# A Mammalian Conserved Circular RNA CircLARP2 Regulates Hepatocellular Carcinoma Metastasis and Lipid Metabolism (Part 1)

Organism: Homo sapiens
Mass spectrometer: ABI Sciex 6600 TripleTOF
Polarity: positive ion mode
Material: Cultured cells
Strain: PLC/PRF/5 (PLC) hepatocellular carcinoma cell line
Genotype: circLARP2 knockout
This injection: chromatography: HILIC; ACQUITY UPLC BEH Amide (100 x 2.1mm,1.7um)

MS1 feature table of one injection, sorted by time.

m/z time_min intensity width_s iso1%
104.106 9.43 3.2e3 12 -
147.114 9.43 3.2e3 2 -
389.121 9.44 2.3e3 2 -
223.072 9.46 2.3e3 7 -
157.059 9.46 5.1e3 48 -
251.182 9.46 3.1e3 2 -
242.639 9.47 2.2e3 1 -
279.156 9.48 2.1e3 8 -
686.277 9.49 3.0e3 8 37
389.119 9.49 2.1e3 12 19
685.282 9.50 6.6e3 2 -
427.103 9.50 3.0e3 2 -
123.054 9.50 2.1e3 19 -
223.075 9.50 2.6e3 3 -
348.066 9.50 2.4e3 2 33
194.117 9.50 2.3e3 21 -
149.023 9.51 3.8e3 6 -
157.078 9.51 2.6e3 21 -
72.080 9.51 9.6e3 39 7
186.077 9.51 4.7e3 8 -
188.174 9.51 1.3e4 70 -
98.985 9.51 2.7e3 2 -
146.164 9.51 2.2e3 10 -
401.138 9.52 4.4e3 5 -
343.646 9.52 2.6e3 9 -
401.143 9.52 3.9e3 2 -
157.107 9.53 2.4e3 1 -
437.899 9.53 2.0e3 6 -
242.641 9.54 2.4e3 4 -
686.280 9.55 2.2e3 9 -
264.050 9.55 2.0e3 5 -
104.105 9.55 2.0e3 5 -
355.152 9.56 1.0e4 47 22
348.069 9.56 2.2e3 9 -
158.163 9.57 3.1e3 11 -
125.000 9.57 5.3e3 1 -
401.145 9.57 3.8e3 4 -
192.031 9.57 2.3e3 21 -
189.180 9.57 2.2e3 9 -
249.053 9.57 2.2e3 8 -
157.058 9.59 4.1e3 3 -
427.099 9.59 2.3e3 3 -
222.029 9.60 2.4e3 8 -
298.187 9.62 2.9e3 3 -
339.346 9.63 2.6e3 5 -
622.025 9.70 3.4e3 26 18
111.091 9.77 3.2e3 126 11
310.309 10.31 2.3e3 10 -
274.273 10.47 8.4e3 60 -
233.171 11.02 4.0e3 68 -
279.159 11.19 2.2e3 2 -
310.309 11.35 3.4e3 84 -
